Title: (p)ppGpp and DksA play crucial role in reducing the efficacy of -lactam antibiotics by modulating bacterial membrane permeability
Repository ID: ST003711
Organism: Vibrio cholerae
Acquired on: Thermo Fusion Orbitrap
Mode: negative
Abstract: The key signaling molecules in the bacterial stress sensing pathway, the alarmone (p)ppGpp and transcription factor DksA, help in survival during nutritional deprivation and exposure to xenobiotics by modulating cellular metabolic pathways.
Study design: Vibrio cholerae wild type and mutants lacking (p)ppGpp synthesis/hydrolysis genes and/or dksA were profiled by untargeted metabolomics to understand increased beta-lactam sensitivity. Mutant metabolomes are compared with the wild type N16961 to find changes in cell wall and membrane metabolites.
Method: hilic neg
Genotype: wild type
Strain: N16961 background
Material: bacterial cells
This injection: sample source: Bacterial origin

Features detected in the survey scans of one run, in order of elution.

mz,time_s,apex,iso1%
99.009,101,4.2e4,-
159.939,101,1.4e4,-
148.864,101,1.1e4,-
391.021,101,7.5e3,-
659.514,101,7.2e3,-
842.985,102,1.4e4,-
986.991,102,1.1e4,-
166.051,104,4.5e4,-
190.018,104,8.3e3,-
340.946,104,7.9e3,-
202.028,104,7.6e3,-
948.247,106,1.2e4,126
114.894,106,8.7e3,-
840.743,106,8.3e3,146
176.843,106,8.1e3,-
848.471,106,8.1e3,-
951.742,108,1.0e4,-
683.310,108,6.7e3,-
137.035,109,3.6e4,-
846.315,109,1.7e4,-
216.906,109,1.6e4,-
308.236,109,1.4e4,-
986.326,109,1.2e4,-
146.997,109,8.5e3,-
843.651,111,2.0e4,-
768.667,111,1.8e4,-
700.978,111,1.7e4,-
642.995,111,1.5e4,-
945.262,111,1.3e4,-
842.320,111,1.1e4,-
985.660,111,8.6e3,-
339.948,111,6.7e3,-
677.665,113,2.4e4,-
764.673,113,1.8e4,-
930.762,113,1.5e4,89
841.741,113,1.4e4,98
479.326,113,1.1e4,-
413.222,113,1.1e4,-
505.302,113,1.1e4,-
748.336,113,1.1e4,-
941.517,113,1.0e4,-
506.633,113,8.4e3,-
773.646,113,8.0e3,-
942.516,115,2.8e4,-
676.334,115,2.6e4,-
874.008,115,2.4e4,-
872.677,115,2.3e4,-
871.345,115,2.2e4,-
949.745,115,1.6e4,78
892.008,115,1.5e4,80
875.339,115,1.5e4,-
428.320,115,1.2e4,-
605.663,115,1.0e4,-
950.990,115,9.1e3,-
684.642,115,8.3e3,-
498.991,116,5.1e4,-
980.680,116,4.3e4,-
516.658,116,2.2e4,57
697.996,116,2.2e4,-
802.005,116,1.9e4,-
834.013,116,1.8e4,58
889.512,116,1.5e4,108
642.330,116,1.5e4,-
161.905,116,1.3e4,-
944.263,116,1.3e4,107
483.320,116,1.3e4,-
924.348,116,1.2e4,-
496.328,116,1.2e4,-
643.661,116,1.1e4,-
840.337,116,1.1e4,199
353.987,116,1.1e4,-
946.259,116,1.0e4,-
763.342,116,1.0e4,-
979.349,118,4.3e4,24
785.003,118,3.2e4,-
677.000,118,2.6e4,-
640.999,118,2.4e4,-
658.001,118,2.3e4,-
801.340,118,1.9e4,-
836.759,118,1.8e4,106
926.345,118,1.7e4,-
870.680,118,1.4e4,-
675.003,118,1.3e4,-
781.675,118,1.3e4,-
550.663,118,1.2e4,-
554.657,118,1.1e4,-
693.336,120,4.9e4,23
497.659,120,4.7e4,-
74.940,120,4.7e4,-
980.015,120,4.2e4,-
943.014,120,3.9e4,97
692.670,120,3.6e4,-
96.987,120,3.5e4,-
978.683,120,3.4e4,35
766.004,120,3.0e4,-
978.018,120,2.9e4,30
659.998,120,2.9e4,-
874.673,120,2.8e4,-
218.941,120,2.8e4,-
873.342,120,2.7e4,-
785.668,120,2.6e4,-
765.338,120,2.6e4,-
834.678,120,2.5e4,116
678.997,120,2.5e4,-
844.983,120,2.4e4,-
838.257,120,2.2e4,83
675.668,120,2.2e4,-
496.994,120,2.2e4,-
768.001,120,2.0e4,-
787.000,120,2.0e4,-
640.333,120,1.9e4,-
876.004,120,1.9e4,-
327.486,120,1.9e4,-
435.490,120,1.8e4,-
764.007,120,1.8e4,-
984.009,120,1.7e4,-
983.343,120,1.7e4,-
445.988,120,1.7e4,-
661.329,120,1.7e4,-
945.344,120,1.5e4,-
463.655,120,1.5e4,-
804.002,120,1.5e4,-
466.984,120,1.5e4,-
381.488,120,1.4e4,-
976.686,120,1.4e4,-
698.662,120,1.4e4,-
623.996,120,1.4e4,-
384.483,120,1.3e4,-
447.319,120,1.3e4,-
163.902,120,1.3e4,-
679.662,120,1.2e4,-
588.661,120,1.2e4,-
769.333,120,1.1e4,-
606.328,120,1.1e4,-
988.987,120,1.1e4,-
623.330,120,1.0e4,-
836.259,120,9.8e3,-
661.995,120,9.0e3,-
385.482,120,8.9e3,-
844.736,120,8.5e3,-
787.666,120,7.7e3,-
405.992,120,7.0e3,-
836.509,122,5.3e4,-
329.483,122,5.2e4,-
464.987,122,4.9e4,-
303.980,122,4.6e4,-
339.200,122,4.5e4,-
498.325,122,4.5e4,-
328.484,122,4.4e4,-
499.657,122,4.3e4,-
500.322,122,4.2e4,-
330.481,122,4.2e4,-
356.983,122,4.1e4,-
460.993,122,4.1e4,-
82.972,122,4.0e4,-
248.979,122,4.0e4,-
354.986,122,4.0e4,-
127.943,122,3.9e4,-
515.993,122,3.8e4,34
108.920,122,3.7e4,-
407.989,122,3.7e4,-
784.338,122,3.7e4,-
106.923,122,3.6e4,-
660.663,122,3.3e4,-
463.988,122,3.2e4,44
659.332,122,3.1e4,-
766.670,122,3.1e4,-
355.984,122,3.0e4,-
835.510,122,2.9e4,-
658.666,122,2.9e4,-
982.677,122,2.9e4,-
331.480,122,2.7e4,-
250.977,122,2.7e4,-
552.660,122,2.7e4,-
553.325,122,2.6e4,-
500.988,122,2.6e4,-
872.011,122,2.5e4,-
461.991,122,2.5e4,68
480.657,122,2.5e4,-
782.341,122,2.4e4,-
436.488,122,2.4e4,-
767.336,122,2.4e4,-
408.988,122,2.4e4,-
730.669,122,2.4e4,-
551.994,122,2.3e4,-
357.982,122,2.3e4,-
730.003,122,2.3e4,47
302.981,122,2.3e4,-
517.324,122,2.2e4,-
551.328,122,2.2e4,-
383.485,122,2.2e4,-
802.671,122,2.2e4,-
489.491,122,2.2e4,-
246.982,122,2.1e4,-
678.331,122,2.1e4,-
358.980,122,2.1e4,-
800.008,122,2.0e4,-
838.340,122,2.0e4,-
482.654,122,2.0e4,-
490.490,122,1.9e4,-
299.986,122,1.9e4,-
437.486,122,1.9e4,-
692.005,122,1.9e4,-
731.334,122,1.9e4,-
942.016,122,1.8e4,-
927.011,122,1.8e4,-
491.488,122,1.8e4,-
729.337,122,1.8e4,-
786.335,122,1.7e4,-
842.001,122,1.6e4,-
657.335,122,1.6e4,-
800.674,122,1.6e4,-
928.343,122,1.6e4,-
944.680,122,1.6e4,-
877.259,122,1.6e4,82
803.337,122,1.6e4,-
305.977,122,1.6e4,-
925.680,122,1.5e4,-
781.009,122,1.4e4,-
427.654,122,1.4e4,-
728.672,122,1.4e4,-
819.673,122,1.3e4,-
587.330,122,1.3e4,-
656.669,122,1.3e4,-
639.667,122,1.3e4,-
949.245,122,1.3e4,94
929.765,122,1.3e4,112
300.984,122,1.3e4,-
276.480,122,1.3e4,-
438.485,122,1.3e4,-
818.342,122,1.3e4,-
110.917,122,1.3e4,-
749.668,122,1.2e4,-
518.655,122,1.2e4,-
821.670,122,1.2e4,-
332.479,122,1.2e4,-
747.670,122,1.2e4,-
275.481,122,1.2e4,-
820.339,122,1.2e4,-
514.994,122,1.2e4,109
589.327,122,1.2e4,-
443.991,122,1.2e4,-
893.505,122,1.1e4,-
513.996,122,1.1e4,-
501.653,122,1.1e4,-
461.658,122,1.1e4,-
568.996,122,1.1e4,-
597.495,122,1.1e4,-
804.667,122,1.0e4,-
700.312,122,1.0e4,-
981.679,122,1.0e4,-
703.641,122,1.0e4,-
505.967,122,1.0e4,-
549.997,122,9.9e3,-
570.993,122,9.0e3,-
606.994,122,9.0e3,-
178.843,122,8.7e3,-
413.981,122,8.0e3,-
982.012,124,3.5e4,-
783.006,124,3.4e4,49
783.672,124,3.0e4,-
481.323,124,2.2e4,-
220.938,124,2.1e4,-
641.664,124,2.1e4,-
444.656,124,2.0e4,-
844.317,124,2.0e4,-
382.486,124,1.9e4,-
91.967,124,1.8e4,-
977.351,124,1.8e4,-
199.970,124,1.8e4,-
479.992,124,1.7e4,-
702.975,124,1.7e4,-
445.322,124,1.6e4,-
587.995,124,1.6e4,-
925.014,124,1.6e4,-
927.677,124,1.6e4,-
945.759,124,1.5e4,-
943.348,124,1.5e4,-
702.309,124,1.5e4,-
214.908,124,1.3e4,-
446.653,124,1.2e4,-
146.967,124,1.1e4,-
604.332,124,1.1e4,-
947.256,124,9.5e3,-
543.493,124,9.5e3,-
942.764,124,8.8e3,95
188.056,124,8.4e3,-
116.035,125,4.2e4,-
158.082,125,2.3e4,-
129.019,125,2.1e4,-
701.644,125,1.8e4,-
948.007,125,1.4e4,-
145.087,125,1.3e4,-
987.656,125,1.2e4,-
791.314,125,1.1e4,-
988.322,125,1.1e4,-
728.006,125,9.4e3,-
190.037,125,7.2e3,-
128.035,127,3.7e4,-
112.985,127,3.1e4,-
102.019,127,2.9e4,-
142.051,127,2.8e4,-
100.004,127,2.5e4,-
88.004,127,2.5e4,-
173.082,127,2.3e4,-
845.649,127,1.9e4,-
844.237,127,1.5e4,-
159.066,127,1.4e4,-
112.040,127,1.3e4,-
117.056,127,1.1e4,-
112.999,127,8.8e3,-
185.082,127,7.4e3,-
190.018,129,3.7e4,-
146.867,129,2.9e4,-
185.155,129,9.4e3,-
171.066,129,9.0e3,-
171.077,129,8.1e3,-
194.906,131,4.3e4,-
115.921,131,4.2e4,-
293.055,131,4.1e4,-
245.060,131,3.0e4,-
186.829,131,2.9e4,-
222.968,131,2.5e4,-
199.072,131,1.9e4,-
171.030,131,1.9e4,-
144.066,131,1.8e4,-
300.193,131,1.7e4,-
361.069,131,1.7e4,-
263.044,131,1.6e4,-
166.984,131,1.6e4,-
424.247,131,1.4e4,-
185.118,131,1.3e4,-
202.960,131,1.2e4,-
329.153,131,1.2e4,-
138.890,131,1.1e4,-
432.093,131,1.1e4,-
159.103,131,1.0e4,-
336.170,131,1.0e4,-
330.204,131,9.8e3,-
238.049,131,8.9e3,-
160.844,131,8.7e3,-
168.832,131,8.5e3,-
199.134,131,8.3e3,-
72.993,131,5.8e3,-
482.559,132,5.4e4,-
316.723,132,5.3e4,-
408.627,132,5.2e4,-
406.630,132,4.9e4,-
336.692,132,4.6e4,-
480.562,132,4.5e4,-
387.091,132,4.5e4,-
484.557,132,4.1e4,-
558.489,132,3.1e4,-
554.495,132,2.9e4,-
392.653,132,2.4e4,-
242.790,132,2.3e4,-
685.174,132,2.2e4,-
230.103,132,2.2e4,-
240.793,132,2.1e4,-
231.045,132,2.1e4,-
390.656,132,2.0e4,-
632.422,132,2.0e4,-
123.022,132,1.9e4,-
131.071,132,1.9e4,-
706.355,132,1.9e4,-
704.357,132,1.6e4,-
560.487,132,1.6e4,-
262.759,132,1.6e4,-
486.554,132,1.5e4,-
708.352,132,1.4e4,-
634.419,132,1.4e4,-
168.858,132,1.3e4,-
166.860,132,1.2e4,-
388.659,132,1.2e4,-
295.052,132,1.2e4,-
244.787,132,1.2e4,-
325.079,132,1.2e4,-
232.119,132,1.2e4,-
158.847,132,1.1e4,-
122.041,132,1.1e4,-
326.188,132,1.1e4,-
141.019,132,1.1e4,-
300.749,132,1.0e4,-
394.650,132,9.2e3,-
544.512,132,8.3e3,-
118.927,132,7.2e3,-
136.899,132,6.3e3,-
118.041,132,6.2e3,-
110.976,134,4.6e4,-
318.720,134,4.0e4,-
556.492,134,4.0e4,-
312.067,134,3.9e4,-
117.929,134,3.3e4,-
434.004,134,3.3e4,-
410.624,134,3.2e4,-
466.585,134,3.1e4,-
112.988,134,3.1e4,-
314.726,134,2.9e4,-
78.035,134,2.8e4,-
96.970,134,2.8e4,-
